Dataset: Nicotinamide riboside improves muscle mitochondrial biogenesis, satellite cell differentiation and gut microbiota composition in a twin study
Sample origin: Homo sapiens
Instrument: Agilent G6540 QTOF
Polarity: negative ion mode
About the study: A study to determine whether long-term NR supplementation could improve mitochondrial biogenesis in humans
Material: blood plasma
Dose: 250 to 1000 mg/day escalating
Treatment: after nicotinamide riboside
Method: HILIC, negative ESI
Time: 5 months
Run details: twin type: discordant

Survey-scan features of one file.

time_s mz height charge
7 538.996 1.4e3 -
9 346.998 1.5e3 -
9 400.993 1.5e3 -
10 582.991 1.5e3 -
11 753.001 1.5e3 -
11 372.992 1.4e3 -
12 350.994 1.7e3 -
13 380.991 1.4e3 -
15 488.996 1.5e3 -
17 440.992 1.5e3 -
18 437.001 1.6e3 -
19 394.993 1.6e3 -
20 386.990 1.4e3 -
23 344.985 1.5e3 -
23 334.989 1.4e3 -
24 1397.276 2.0e3 -
24 1333.261 1.7e3 -
24 1533.317 1.4e4 1
24 1597.328 1.2e4 1
24 1575.331 1.6e3 -
25 1021.217 7.9e4 1
25 1085.229 6.2e4 1
25 1149.241 5.2e4 1
25 1213.254 4.0e4 1
25 1277.267 3.3e4 1
25 1341.280 2.7e4 1
25 1405.292 2.2e4 1
25 1469.304 1.7e4 1
25 1063.232 6.8e3 1
25 1127.242 5.7e3 -
25 1255.268 4.5e3 -
25 1083.214 4.1e3 -
25 1191.254 3.9e3 -
25 1319.279 3.1e3 -
25 1383.293 2.9e3 -
25 1211.239 2.4e3 -
25 1447.305 2.2e3 -
25 1511.316 1.9e3 -
25 1305.294 1.6e3 -
26 701.155 2.0e5 1
26 765.168 1.8e5 1
26 637.143 1.7e5 1
26 829.180 1.5e5 1
26 893.193 1.1e5 1
26 957.205 9.8e4 1
26 573.130 7.9e4 1
26 743.167 1.5e4 -
26 509.117 1.4e4 -
26 807.180 1.4e4 1
26 871.192 1.2e4 -
26 935.206 9.2e3 -
26 999.215 8.2e3 1
26 729.184 7.6e3 -
26 793.197 7.1e3 -
26 665.171 6.5e3 -
26 827.163 6.0e3 -
26 763.151 5.9e3 -
26 699.140 5.6e3 -
26 891.174 5.6e3 -
26 857.208 5.5e3 -
26 921.220 5.2e3 -
26 955.189 5.1e3 -
26 1019.199 4.5e3 -
26 985.231 4.3e3 -
26 679.154 1.7e4 1
26 615.141 1.3e4 -
26 551.127 1.1e4 -
26 482.996 2.1e3 -
26 334.996 2.1e3 -
26 448.998 2.0e3 -
26 500.996 1.9e3 -
26 587.001 1.9e3 -
26 274.994 1.8e3 -
26 461.005 1.5e3 -
27 583.256 8.1e4 1
27 595.493 2.6e4 -
27 593.478 2.5e4 -
27 276.993 3.6e3 -
27 341.000 2.7e3 -
27 268.988 2.6e3 -
27 226.995 2.5e3 -
27 440.997 2.5e3 -
27 400.996 2.3e3 -
27 336.993 2.1e3 -
27 350.999 2.1e3 -
27 306.998 2.1e3 -
27 594.999 2.0e3 -
27 562.998 2.0e3 -
27 520.998 1.9e3 -
27 508.995 1.8e3 -
27 444.992 1.8e3 -
27 456.995 1.8e3 -
27 286.994 1.8e3 -
27 524.996 1.8e3 -
27 643.002 1.7e3 -
27 464.999 1.7e3 -
27 380.996 1.6e3 -
27 476.993 1.6e3 -
27 292.987 1.6e3 -
27 478.998 1.6e3 -
